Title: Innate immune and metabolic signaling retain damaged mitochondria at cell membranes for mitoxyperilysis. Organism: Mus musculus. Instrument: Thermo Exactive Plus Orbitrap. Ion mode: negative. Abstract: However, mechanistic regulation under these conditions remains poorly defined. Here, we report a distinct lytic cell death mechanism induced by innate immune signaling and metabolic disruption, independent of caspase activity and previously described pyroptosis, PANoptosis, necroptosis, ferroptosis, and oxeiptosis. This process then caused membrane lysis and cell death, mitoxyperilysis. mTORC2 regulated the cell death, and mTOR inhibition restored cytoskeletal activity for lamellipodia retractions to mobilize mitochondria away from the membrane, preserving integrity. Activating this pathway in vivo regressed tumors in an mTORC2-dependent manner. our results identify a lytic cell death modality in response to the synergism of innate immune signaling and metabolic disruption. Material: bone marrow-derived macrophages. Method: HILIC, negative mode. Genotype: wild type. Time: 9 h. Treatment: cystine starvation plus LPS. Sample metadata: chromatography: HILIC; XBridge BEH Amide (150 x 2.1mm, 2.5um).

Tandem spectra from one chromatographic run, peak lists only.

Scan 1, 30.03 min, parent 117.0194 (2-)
117.0194 275
99.0088 77
73.0291 999
71.0498 29
59.0133 37

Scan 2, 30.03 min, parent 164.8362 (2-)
164.8362 999
121.0296 5

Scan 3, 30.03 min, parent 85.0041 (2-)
103.1119 11
91.8438 12
85.0041 999
69.8371 11
68.9178 9
67.4620 11
62.0232 11
57.9929 103

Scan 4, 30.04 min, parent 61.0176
61.0176 999
60.9925 32
60.9880 69

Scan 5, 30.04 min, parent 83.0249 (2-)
98.8544 62
83.0248 999
81.0344 53
73.2473 51
65.0140 93
53.5106 39
50.6496 42

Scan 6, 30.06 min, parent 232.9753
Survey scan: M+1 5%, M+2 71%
188.9857 62
144.9959 15
59.0133 999

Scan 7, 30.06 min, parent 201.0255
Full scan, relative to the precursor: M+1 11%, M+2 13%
201.0257 67
159.0150 34
157.0357 87
125.0972 14
59.0133 999

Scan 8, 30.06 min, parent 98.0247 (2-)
114.1071 8
101.0077 7
98.0247 999
95.4767 7
71.0134 11
70.0552 7
65.5006 7
65.1418 7
60.6655 7
52.6340 7

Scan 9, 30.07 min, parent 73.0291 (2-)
86.4888 11
83.1616 11
81.6736 11
79.1305 10
78.2980 12
78.0774 11
77.3616 12
73.0291 999
68.1638 12
53.9262 10

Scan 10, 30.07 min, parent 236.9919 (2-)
236.9931 14
194.9818 457
177.9580 66
176.9711 92
133.9682 89
132.9603 12
89.9781 14
59.0133 999

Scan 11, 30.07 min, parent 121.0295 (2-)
121.0296 999
104.3427 8
94.8697 9
93.0345 22
89.7227 8
87.5007 10
79.4970 8
74.1213 8
64.7236 8
56.9372 8

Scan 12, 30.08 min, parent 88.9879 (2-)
107.5108 52
102.1097 52
101.1453 59
100.7104 53
95.6256 48
88.9878 304
60.9925 410
59.0133 999
54.1812 42
52.9048 48

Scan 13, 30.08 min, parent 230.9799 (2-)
186.9906 54
127.6763 13
116.2556 12
114.9883 14
93.8012 12
93.2582 12
75.8628 12
73.5418 14
59.0133 999
53.3120 12

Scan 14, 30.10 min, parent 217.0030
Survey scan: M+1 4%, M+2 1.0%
217.0032 95
174.9926 468
156.9995 43
132.9821 15
59.0133 999

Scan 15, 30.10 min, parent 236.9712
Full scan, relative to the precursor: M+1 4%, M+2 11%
194.9818 523
177.9580 66
176.9713 95
133.9682 88
132.9603 12
89.9782 17
61.0176 13
59.0133 999

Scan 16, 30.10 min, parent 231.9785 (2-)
187.9888 75
143.9990 18
59.0133 999

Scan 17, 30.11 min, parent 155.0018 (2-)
151.4470 569
139.8921 756
131.0587 559
113.0608 999
111.0453 742
101.3879 563
95.0501 706
88.8324 577
74.0245 582
59.0132 664

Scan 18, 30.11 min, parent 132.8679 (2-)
145.0932 8
132.8680 999
124.8220 6
115.0037 492
89.0242 36
77.4902 6
76.9697 10
75.0083 14
72.9928 63
71.0135 190

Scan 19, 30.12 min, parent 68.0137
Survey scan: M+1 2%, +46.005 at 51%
68.0137 999
65.9981 19
50.0030 607

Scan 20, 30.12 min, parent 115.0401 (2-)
129.1498 28
115.0401 616
105.8676 29
97.0294 110
91.6327 71
73.0404 121
71.0498 999
71.0135 64
59.0133 180
56.5968 24

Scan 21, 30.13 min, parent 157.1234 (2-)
175.3106 21
157.1235 999
139.0763 24
114.9887 272
113.0972 39
112.9228 26
97.0659 73
83.0136 19
75.0084 67
59.0133 134

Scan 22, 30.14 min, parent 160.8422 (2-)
160.8422 999
145.8909 8

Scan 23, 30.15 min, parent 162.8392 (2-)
162.8392 999
119.0504 6

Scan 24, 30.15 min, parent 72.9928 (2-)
85.4962 12
78.9932 13
76.4463 11
72.9927 999
69.9366 10
67.1377 11
59.7420 12
52.1432 10

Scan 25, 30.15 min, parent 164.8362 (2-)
164.8362 999
93.0344 7

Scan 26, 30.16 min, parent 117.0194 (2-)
117.0194 300
99.0087 91
73.0291 999
71.0499 23
59.0133 48

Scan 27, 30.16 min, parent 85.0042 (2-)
102.4892 14
89.6278 15
87.0686 15
85.0041 999
80.5141 14
68.9310 14
61.1003 14
60.4386 13
58.2589 14
57.9928 88

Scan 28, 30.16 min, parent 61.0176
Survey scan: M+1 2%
61.0176 999
60.9925 33
60.9881 77

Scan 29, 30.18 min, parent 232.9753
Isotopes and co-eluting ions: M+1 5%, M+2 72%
188.9857 63
144.9958 13
59.0133 999

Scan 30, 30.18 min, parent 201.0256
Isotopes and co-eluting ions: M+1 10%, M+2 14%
201.0256 74
159.0149 32
157.0357 85
125.0974 13
59.0133 999

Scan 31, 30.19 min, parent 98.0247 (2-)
119.4004 7
108.3695 8
105.1357 8
104.8926 9
98.0247 999
86.7529 8
80.1878 7
70.0294 11
62.0556 7
54.0571 7

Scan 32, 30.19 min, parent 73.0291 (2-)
75.7896 10
73.0291 999
71.0043 10
68.0369 10
63.5315 11
58.6023 9
51.9210 9

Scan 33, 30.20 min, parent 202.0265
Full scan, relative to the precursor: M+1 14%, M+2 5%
202.0268 77
160.0162 28
159.8941 22
158.0362 69
60.0166 149
59.0133 999

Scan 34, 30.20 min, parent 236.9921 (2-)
194.9818 470
177.9580 57
176.9712 92
152.9717 14
133.9683 78
89.9783 15
59.0133 999

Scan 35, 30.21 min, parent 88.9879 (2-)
109.5828 56
99.8325 51
88.9880 261
81.5013 60
68.9296 53
62.8954 52
60.9925 378
59.0133 999
58.5929 48
58.1446 54

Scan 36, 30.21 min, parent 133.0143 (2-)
140.2139 14
133.0143 493
115.4486 14
115.0037 999
89.0242 83
88.9542 13
75.0083 51
72.9927 94
71.0134 447
59.0133 42

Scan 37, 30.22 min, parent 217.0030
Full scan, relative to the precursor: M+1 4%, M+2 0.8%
217.0030 97
174.9926 472
156.9993 35
114.9889 12
59.0133 999

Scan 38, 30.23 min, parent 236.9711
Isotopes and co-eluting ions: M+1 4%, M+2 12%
194.9818 476
177.9581 59
176.9713 92
152.9713 18
133.9682 83
59.0133 999

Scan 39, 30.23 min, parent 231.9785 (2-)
187.9887 78
59.0133 999

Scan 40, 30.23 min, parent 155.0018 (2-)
172.9586 499
167.8312 448
139.8923 497
113.0608 999
111.1938 558
109.0656 568
94.8635 458
81.8143 451
80.3275 483
62.9970 391

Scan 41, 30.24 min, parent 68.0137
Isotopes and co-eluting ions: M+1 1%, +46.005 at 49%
68.0137 999
65.9981 24
50.0030 590

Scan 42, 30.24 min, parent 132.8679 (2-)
145.6436 8
132.8679 999
115.0037 553
89.0243 45
88.9542 8
87.2040 7
76.9697 8
72.9928 56
71.0134 239
59.0132 8

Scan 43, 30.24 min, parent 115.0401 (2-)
119.9507 31
115.0401 568
111.5962 30
97.0295 134
91.6339 53
73.0403 42
73.0290 38
71.0498 999
71.0135 155
59.0132 131

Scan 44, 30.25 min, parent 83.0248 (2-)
103.4371 64
98.9954 57
93.9818 57
83.0248 999
80.6460 55
76.0581 59
65.0141 58
62.2493 60
56.0302 54
55.0941 58

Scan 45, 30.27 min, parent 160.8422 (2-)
160.9144 10
160.8926 14
160.8422 999

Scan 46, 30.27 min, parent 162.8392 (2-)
162.9165 7
162.8936 29
162.8393 999

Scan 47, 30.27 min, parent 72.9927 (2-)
84.8949 12
83.1124 10
82.1314 14
81.1946 11
72.9927 999
62.2078 11
50.6842 11

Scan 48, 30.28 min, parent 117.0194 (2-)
117.0194 272
99.0088 107
73.0291 999
71.0499 27
59.0132 42

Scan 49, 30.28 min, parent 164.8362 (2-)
164.8362 999
93.0345 8

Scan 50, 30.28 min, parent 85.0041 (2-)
95.7022 14
85.0041 999
70.4153 13
68.1664 14
58.8784 14
57.9928 100
55.8389 13
52.1866 12

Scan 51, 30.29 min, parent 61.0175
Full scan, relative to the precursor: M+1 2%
61.0176 999
60.9926 31
60.9881 75

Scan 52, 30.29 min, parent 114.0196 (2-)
114.0199 433
107.1258 54
105.6396 51
104.4886 53
96.0091 999
86.6376 49
72.9927 119
72.0087 99
52.1230 50
52.0186 67

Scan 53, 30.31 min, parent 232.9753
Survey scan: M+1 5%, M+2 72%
188.9857 72
144.9960 15
59.0133 999

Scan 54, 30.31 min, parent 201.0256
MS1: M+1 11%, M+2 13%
201.0257 73
159.0151 36
157.0358 84
125.0972 17
59.0133 999

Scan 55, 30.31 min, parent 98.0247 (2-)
106.3619 8
98.0247 999
93.0754 7
91.6324 8
85.1690 7
84.0159 7
80.2927 7
76.2090 7
73.8846 6
56.4980 6

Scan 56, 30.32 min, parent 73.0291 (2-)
75.8742 12
73.0291 999
61.3717 9
54.1897 9
51.8659 9

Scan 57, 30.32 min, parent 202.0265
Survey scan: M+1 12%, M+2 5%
202.0269 87
160.0159 33
159.8942 40
158.0361 59
60.0166 117
59.0133 999

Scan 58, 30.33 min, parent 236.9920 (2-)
194.9818 454
177.9579 70
176.9712 112
133.9682 109
59.0133 999

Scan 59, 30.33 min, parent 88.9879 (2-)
102.6334 45
88.9879 215
84.4223 43
78.0572 45
71.9080 38
64.3960 37
61.3284 39
60.9926 390
59.0133 999
53.4161 42

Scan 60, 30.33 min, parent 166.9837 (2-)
184.9944 56
166.9839 999
148.9733 813
138.9525 73
120.9420 18
120.8997 26
105.1253 14
100.9498 13
67.9468 13
65.6367 14

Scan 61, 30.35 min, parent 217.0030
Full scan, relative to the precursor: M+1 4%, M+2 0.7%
217.0032 97
174.9926 446
156.9994 37
132.9821 17
59.0133 999

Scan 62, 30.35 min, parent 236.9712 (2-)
194.9818 450
177.9580 56
176.9711 84
133.9682 85
89.9782 14
59.0133 999

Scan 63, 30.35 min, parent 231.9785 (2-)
187.9888 98
59.0133 999

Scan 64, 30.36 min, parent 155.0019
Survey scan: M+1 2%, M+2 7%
139.8922 999
138.1384 551
131.9629 485
129.0002 474
125.0622 535
111.0815 574
99.0326 446
89.0176 409
72.0044 474

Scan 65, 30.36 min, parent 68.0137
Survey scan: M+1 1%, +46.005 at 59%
68.0137 999
65.9980 26
50.0030 503

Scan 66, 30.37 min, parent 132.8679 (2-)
132.8679 999
115.0037 709
89.0242 42
76.9696 12
75.0084 15
72.9927 69
71.0134 254
59.0132 14

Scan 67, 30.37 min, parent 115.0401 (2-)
115.0401 566
103.0125 27
97.0295 116
82.2408 25
78.6285 26
73.0403 48
71.0498 999
71.0134 61
59.0132 158
58.3212 28

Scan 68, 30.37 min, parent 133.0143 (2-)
140.3357 11
133.0143 445
115.0037 999
91.6325 12
89.0242 67
76.9697 21
72.9927 125
71.0135 411
59.0132 19
55.1360 11

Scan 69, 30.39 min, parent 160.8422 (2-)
160.9141 11
160.8927 18
160.8423 999

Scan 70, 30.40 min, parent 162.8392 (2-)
162.8392 999
119.0502 9

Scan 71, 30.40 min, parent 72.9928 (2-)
89.3916 11
80.3483 13
72.9927 999
68.6734 11
64.2114 10
61.8501 9

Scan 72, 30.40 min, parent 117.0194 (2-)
117.0194 277
99.0088 98
73.0291 999
71.0498 28
59.0133 38

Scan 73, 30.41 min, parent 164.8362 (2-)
164.8362 999
137.0247 5

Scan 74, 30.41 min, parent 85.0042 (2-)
89.3107 12
85.0041 999
75.0020 12
60.8188 13
57.9928 94
53.8498 12
50.7803 11

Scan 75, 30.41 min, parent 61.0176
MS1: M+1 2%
61.0176 999
60.9926 29
60.9881 60

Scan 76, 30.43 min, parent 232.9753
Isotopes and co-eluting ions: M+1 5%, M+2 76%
188.9857 64
144.9958 12
59.0133 999

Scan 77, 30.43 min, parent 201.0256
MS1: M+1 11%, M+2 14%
201.0256 68
159.0150 36
157.0357 81
125.0972 18
59.0133 999

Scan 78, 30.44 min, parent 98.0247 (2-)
117.9944 8
103.1110 8
98.0247 999
95.9309 8
84.4621 7
74.6852 7
70.6500 6
70.0294 8
62.6471 7
59.4521 7

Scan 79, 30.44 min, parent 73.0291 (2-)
89.1210 12
82.9771 12
75.6036 11
73.0291 999
62.4728 14
58.7700 10
58.5822 12
53.1564 13
51.4981 12
50.0329 14

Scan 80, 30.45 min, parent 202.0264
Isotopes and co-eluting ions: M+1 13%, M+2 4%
202.0267 71
160.0163 20
159.8941 30
158.0362 57
60.0166 122
59.0133 999

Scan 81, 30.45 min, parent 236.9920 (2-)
194.9818 470
177.9581 78
176.9711 90
152.9711 13
133.9682 89
59.0133 999

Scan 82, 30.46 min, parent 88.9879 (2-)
99.5483 51
94.2006 48
93.4610 51
91.6642 49
88.9877 219
84.0382 49
74.2013 52
60.9925 343
59.0133 999
54.7870 58

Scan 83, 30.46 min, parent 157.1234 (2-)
179.1058 18
157.1235 999
139.0766 80
114.9888 224
113.0971 73
113.0608 23
112.6856 16
97.0658 86
75.0083 36
59.0133 127

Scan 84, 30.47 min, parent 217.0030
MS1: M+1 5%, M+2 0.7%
217.0030 85
174.9926 428
156.9995 39
59.0133 999

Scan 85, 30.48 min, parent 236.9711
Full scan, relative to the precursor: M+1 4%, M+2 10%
194.9817 458
177.9580 57
176.9712 91
133.9682 84
89.9782 16
59.0133 999

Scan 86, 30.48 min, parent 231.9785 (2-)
187.9887 86
143.9989 11
59.0133 999

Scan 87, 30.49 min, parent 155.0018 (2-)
172.9583 531
149.9933 404
139.8920 999
122.7609 444
118.0639 397
113.0607 682
111.0814 578
104.5018 386
96.9738 398
60.8639 554

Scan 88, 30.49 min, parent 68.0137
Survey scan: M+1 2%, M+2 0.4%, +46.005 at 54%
68.0137 999
65.9980 12
50.0029 559

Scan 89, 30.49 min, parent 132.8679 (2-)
132.8679 999
128.7443 9
115.0037 562
94.3846 8
89.0242 51
76.9698 11
75.0084 31
72.9927 69
71.0135 238
59.0133 16

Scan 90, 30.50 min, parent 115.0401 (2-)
115.0401 534
107.9008 32
97.0294 207
97.0124 46
91.6334 31
73.0404 51
71.0498 999
71.0134 122
69.0341 31
59.0132 132

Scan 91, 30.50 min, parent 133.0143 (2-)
146.0884 14
133.0143 454
123.3563 13
115.0037 999
89.0243 101
84.0577 13
75.0084 28
72.9927 72
71.0135 431
59.0133 20

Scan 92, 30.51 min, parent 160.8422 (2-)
160.8423 999
145.8908 6

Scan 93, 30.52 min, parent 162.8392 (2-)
162.8393 999
119.0503 8

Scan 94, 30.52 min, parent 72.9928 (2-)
80.2498 11
72.9927 999
68.2989 11
60.1635 10
58.8520 9
57.9814 12
55.8061 13

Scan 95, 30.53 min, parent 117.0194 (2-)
117.0194 262
99.0088 92
73.0291 999
71.0498 20
59.0133 44

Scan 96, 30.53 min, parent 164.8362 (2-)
164.8362 999
93.0344 6

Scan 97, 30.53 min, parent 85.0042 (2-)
103.2095 15
93.1558 14
85.0042 999
78.5809 11
76.9521 13
75.0915 13
74.5981 12
73.1899 11
61.6017 12
57.9928 81

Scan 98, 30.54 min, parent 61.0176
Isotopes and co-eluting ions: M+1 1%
61.0176 999
60.9925 33
60.9881 71

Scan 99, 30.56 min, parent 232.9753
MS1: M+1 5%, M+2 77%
188.9857 66
144.9958 12
59.0133 999

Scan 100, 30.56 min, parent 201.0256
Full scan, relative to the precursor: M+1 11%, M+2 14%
201.0256 67
159.0150 36
157.0357 92
125.0972 21
59.0133 999

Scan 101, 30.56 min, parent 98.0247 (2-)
109.1578 7
98.0247 999
73.4629 7
53.1997 7

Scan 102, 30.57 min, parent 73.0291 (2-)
80.3030 11
75.5826 10
73.0291 999
63.8099 9
63.6958 9
59.4546 9
56.7981 10
56.7181 10

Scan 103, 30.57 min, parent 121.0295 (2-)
134.8674 9
124.6496 10
121.0296 999
115.2141 11
103.3741 8
93.0345 23
91.6327 21
76.5808 9
59.9497 9
55.0038 8

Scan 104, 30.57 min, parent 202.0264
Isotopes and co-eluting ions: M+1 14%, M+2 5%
202.0269 64
160.0157 14
159.8939 37
158.0360 52
60.0166 110
59.0133 999

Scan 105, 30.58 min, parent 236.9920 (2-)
194.9818 475
177.9581 47
176.9712 93
133.9682 93
132.9605 16
89.9782 19
59.0133 999

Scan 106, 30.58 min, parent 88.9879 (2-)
92.3373 43
88.9879 367
87.0146 39
86.0757 43
84.1885 47
77.1002 45
71.0135 54
60.9925 265
59.0133 999
51.6524 43

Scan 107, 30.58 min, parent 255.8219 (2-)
219.8456 999
217.8506 13
213.9378 11
175.2635 11

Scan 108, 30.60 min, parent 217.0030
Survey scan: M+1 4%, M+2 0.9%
217.0032 96
174.9926 459
156.9994 35
59.0133 999

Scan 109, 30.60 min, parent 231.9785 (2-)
187.9887 94
143.9989 12
59.0133 999

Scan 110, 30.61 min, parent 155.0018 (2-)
172.9585 468
159.1349 437
139.8921 635
138.9277 469
138.1456 440
137.0611 503
111.0814 584
91.6323 999
80.5372 445
59.0132 867

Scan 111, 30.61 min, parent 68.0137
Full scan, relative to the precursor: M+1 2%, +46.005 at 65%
68.0137 999
65.9980 28
50.0030 569

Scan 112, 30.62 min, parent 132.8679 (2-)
132.8679 999
115.0037 704
89.0242 36
76.9697 9
75.0085 25
72.9927 44
71.0134 283
59.0133 28

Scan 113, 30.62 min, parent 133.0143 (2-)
133.0143 478
129.8459 13
124.5872 12
115.0036 999
89.0243 63
76.9696 17
75.0084 15
72.9928 96
71.0134 387
59.0133 31

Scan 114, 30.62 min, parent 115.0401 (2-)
134.5944 24
129.5748 23
115.0401 634
97.0295 130
90.8521 23
73.0402 35
73.0291 39
71.0498 999
71.0134 97
59.0133 210

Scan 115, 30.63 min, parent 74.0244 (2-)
91.4261 39
76.7597 34
74.0244 999
61.7489 39
58.1300 36
58.0054 94
57.9929 612
57.5496 33
53.9894 38
52.4897 35

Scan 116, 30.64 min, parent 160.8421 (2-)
160.8423 999
145.8908 6

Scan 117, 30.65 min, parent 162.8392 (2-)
162.8393 999
119.0503 6

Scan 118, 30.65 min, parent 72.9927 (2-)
85.0744 10
84.3798 10
83.3515 11
75.8656 11
72.9927 999
69.4087 10
59.4784 11
55.8294 8
53.3136 9
